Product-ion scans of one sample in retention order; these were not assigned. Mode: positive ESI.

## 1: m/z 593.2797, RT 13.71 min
mass_to_charge: [249.168, 311.316, 403.208, 445.196, 460.221, 461.227, 533.247, 590.285, 590.398, 590.584, 591.252, 591.311, 591.396, 593.279]
height: [93, 90, 91, 167, 130, 130, 142, 123, 116, 132, 137, 146, 125, 999]

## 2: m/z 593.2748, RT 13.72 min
mass_to_charge: [90.977, 123.041, 310.310, 424.235, 431.184, 434.234, 445.208, 461.237, 462.233, 469.201, 533.261, 591.292, 591.349, 593.280]
height: [111, 109, 103, 92, 195, 113, 205, 148, 133, 90, 308, 170, 119, 999]

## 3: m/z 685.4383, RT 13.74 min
mass_to_charge: [123.042, 137.138, 181.083, 209.084, 297.143, 312.335, 419.321, 682.805, 683.329, 683.436, 683.511, 683.553, 683.598, 685.435]
height: [218, 187, 190, 153, 159, 196, 175, 187, 257, 196, 267, 273, 178, 999]

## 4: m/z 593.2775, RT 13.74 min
mass_to_charge: [181.084, 325.164, 416.196, 431.195, 446.195, 447.227, 461.251, 505.212, 533.258, 590.292, 590.558, 591.286, 591.413, 593.276]
height: [212, 153, 150, 209, 180, 150, 180, 197, 180, 150, 183, 253, 150, 999]

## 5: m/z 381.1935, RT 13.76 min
mass_to_charge: [123.038, 195.100, 209.081, 223.091, 237.108, 249.112, 257.078, 267.111, 291.150, 313.144, 315.152, 319.164, 379.169, 379.232]
height: [452, 271, 345, 263, 392, 211, 681, 220, 400, 999, 194, 388, 470, 267]

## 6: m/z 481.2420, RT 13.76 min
mass_to_charge: [123.039, 179.104, 181.084, 193.085, 237.114, 251.121, 265.256, 291.153, 409.225, 419.240, 479.181, 479.229, 479.367, 481.243]
height: [189, 356, 382, 409, 333, 223, 201, 231, 208, 193, 189, 711, 204, 999]

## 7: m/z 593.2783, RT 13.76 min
mass_to_charge: [175.151, 197.118, 259.096, 288.072, 310.307, 327.354, 335.156, 430.205, 434.256, 446.249, 533.252, 591.246, 591.298, 593.278]
height: [196, 232, 210, 277, 473, 299, 214, 272, 290, 201, 401, 281, 638, 999]

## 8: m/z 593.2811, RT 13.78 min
mass_to_charge: [123.042, 195.101, 310.320, 311.148, 323.145, 325.171, 327.774, 460.228, 533.267, 561.274, 575.784, 591.309, 591.350, 593.276]
height: [194, 209, 402, 187, 198, 172, 238, 366, 227, 216, 179, 509, 234, 999]

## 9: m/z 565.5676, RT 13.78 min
mass_to_charge: [155.075, 181.082, 189.184, 265.100, 282.287, 283.061, 284.297, 310.311, 311.309, 327.333, 330.845, 563.279, 563.407, 565.574]
height: [239, 302, 336, 285, 537, 231, 285, 999, 294, 399, 252, 604, 311, 646]

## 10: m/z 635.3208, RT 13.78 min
mass_to_charge: [111.047, 161.008, 197.081, 251.128, 303.237, 329.152, 460.223, 461.232, 561.275, 633.153, 633.439, 633.519, 633.550, 635.325]
height: [217, 207, 344, 226, 217, 264, 250, 584, 236, 457, 254, 311, 353, 999]

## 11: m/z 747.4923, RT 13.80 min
mass_to_charge: [123.040, 137.055, 148.999, 185.134, 197.077, 443.245, 599.509, 600.520, 743.483, 743.614, 744.466, 744.599, 745.551, 747.499]
height: [157, 134, 341, 170, 200, 131, 144, 134, 136, 190, 200, 136, 999, 739]

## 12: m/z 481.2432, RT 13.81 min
mass_to_charge: [123.042, 137.059, 177.089, 179.074, 195.065, 221.117, 225.079, 253.117, 349.171, 415.986, 478.322, 479.211, 479.274, 481.243]
height: [999, 363, 258, 426, 384, 373, 258, 258, 326, 258, 263, 358, 252, 862]

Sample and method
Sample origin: Citrus sinensis
Mass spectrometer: maXis 4G
Preparation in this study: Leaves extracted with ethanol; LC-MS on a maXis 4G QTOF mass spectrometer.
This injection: material: leaf; method: maXis 4G LC-MS; extract: ethanol
Title: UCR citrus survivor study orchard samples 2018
